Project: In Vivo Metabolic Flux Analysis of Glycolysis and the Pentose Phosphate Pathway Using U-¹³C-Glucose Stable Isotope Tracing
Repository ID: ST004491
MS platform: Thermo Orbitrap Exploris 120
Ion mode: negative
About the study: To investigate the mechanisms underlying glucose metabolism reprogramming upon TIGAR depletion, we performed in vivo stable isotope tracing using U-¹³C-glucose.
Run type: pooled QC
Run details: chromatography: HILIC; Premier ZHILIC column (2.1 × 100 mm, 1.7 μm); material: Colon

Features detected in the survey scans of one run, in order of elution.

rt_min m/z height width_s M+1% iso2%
2.22 112.0404 3.8e5 2 - -
2.22 372.1147 3.2e5 4 15 -
2.22 109.0407 3.2e5 3 - -
2.22 115.0149 2.3e5 3 - -
2.22 158.0207 2.3e5 3 - -
2.22 347.0922 2.1e5 6 16 -
2.22 214.0155 1.3e5 4 - -
2.23 345.0953 6.7e5 7 - -
2.23 216.9901 2.1e5 4 - -
2.23 224.9067 2.1e5 4 - -
2.23 205.0717 1.8e5 4 - -
2.23 278.0549 1.4e5 3 - -
2.25 160.9354 1.7e5 19 - -
2.26 250.9955 4.8e5 3 - -
2.26 79.9574 1.5e5 3 - -
2.27 106.9808 1.4e5 3 - -
2.27 180.0336 1.4e5 3 - -
2.28 134.8946 7.3e5 16 - -
2.28 258.9581 1.6e5 4 - -
2.29 272.0990 1.2e6 4 18 14
2.29 343.1724 3.1e5 3 27 11
2.29 212.0904 2.8e5 4 11 -
2.29 416.1677 2.7e5 3 32 15
2.29 288.0764 2.1e5 5 16 -
2.29 285.0856 1.8e5 4 - -
2.29 283.1638 1.6e5 3 - -
2.29 116.0506 1.5e5 3 - -
2.29 265.1479 1.3e5 21 - -
2.29 307.0469 1.3e5 4 - -
2.29 120.0315 1.3e6 1 - -
2.29 145.0268 2.3e5 2 - -
2.29 354.1019 2.3e5 5 20 15
2.29 241.0384 1.9e5 4 - -
2.29 161.0217 1.8e5 2 - -
2.29 160.0376 1.7e5 2 - -
2.29 248.0544 1.5e5 5 19 48
2.29 414.1106 1.4e5 5 33 -
2.29 146.0346 1.4e5 2 - -
2.29 133.0269 1.3e5 2 - -
2.30 131.0713 1.4e5 3 - -
2.31 116.9285 1.0e6 14 - -
2.31 196.0285 7.5e5 3 7 -
2.31 112.0516 2.4e5 14 - -
2.32 94.9807 2.2e5 3 - -
2.32 140.0102 1.5e5 3 - -
2.32 337.0627 1.3e5 2 - -
2.33 97.0043 5.6e5 3 - -
2.33 71.0138 5.5e5 3 - -
2.33 114.0309 5.3e5 3 - -
2.33 217.0353 2.4e5 3 - -
2.33 242.0143 1.6e5 3 - -
2.33 353.0366 1.3e5 2 - -
2.34 111.0200 2.7e5 5 - -
2.36 127.9990 1.5e5 3 - -
2.37 254.9484 1.9e5 11 22 -
2.38 119.9470 2.7e5 8 - -
2.39 85.0043 8.9e5 41 - -
2.39 194.9058 4.2e5 16 - -
2.39 184.0102 2.4e5 29 - -
2.39 116.9725 1.3e5 5 - -
2.40 141.0169 6.8e5 4 - -
2.40 359.0147 2.5e5 11 24 -
2.40 134.0472 1.6e5 4 - -
2.41 283.0286 2.5e5 10 - -
2.42 130.0225 1.2e5 1 - -
2.43 141.0169 5.9e5 2 - -
2.43 99.0087 4.8e5 3 - -
2.43 233.0779 2.1e5 3 - -
2.43 296.0735 1.7e5 3 - -
2.43 143.0462 1.5e5 4 - -
2.43 269.0546 1.9e5 3 - -
2.44 337.0403 3.3e5 5 13 -
2.44 273.9422 2.7e5 5 13 -
2.44 405.0666 2.0e5 3 21 -
2.44 145.0506 1.7e5 3 - -
2.44 147.0298 1.6e5 5 - -
2.44 178.9782 1.3e5 9 - -
2.45 85.0295 1.2e6 4 4 -
2.45 99.0088 5.4e5 6 5 -
2.45 294.9934 4.0e5 6 11 -
2.45 101.0244 1.9e5 6 - -
2.45 363.0933 1.9e5 3 - -
2.45 135.0425 1.8e5 3 - -
2.45 80.0016 1.6e5 3 - -
2.45 83.0138 1.4e5 5 - -
2.46 176.9811 2.8e5 9 - -
2.46 79.9570 2.2e5 2 - -
2.46 236.9921 1.8e5 10 19 -
2.46 204.0000 1.8e5 11 - -
2.46 201.0880 1.6e5 2 - -
2.46 258.0749 1.2e6 3 10 31
2.46 285.0939 2.8e5 4 - -
2.46 364.0876 2.8e5 3 - -
2.46 424.0960 2.7e5 3 33 -
2.46 150.0421 1.9e5 3 - -
2.46 364.0747 1.8e5 3 21 -
2.46 203.0295 1.8e5 33 - -
2.46 380.0614 1.4e5 3 - -
2.47 93.0206 8.9e5 3 - -
2.47 80.9651 3.3e5 2 - -
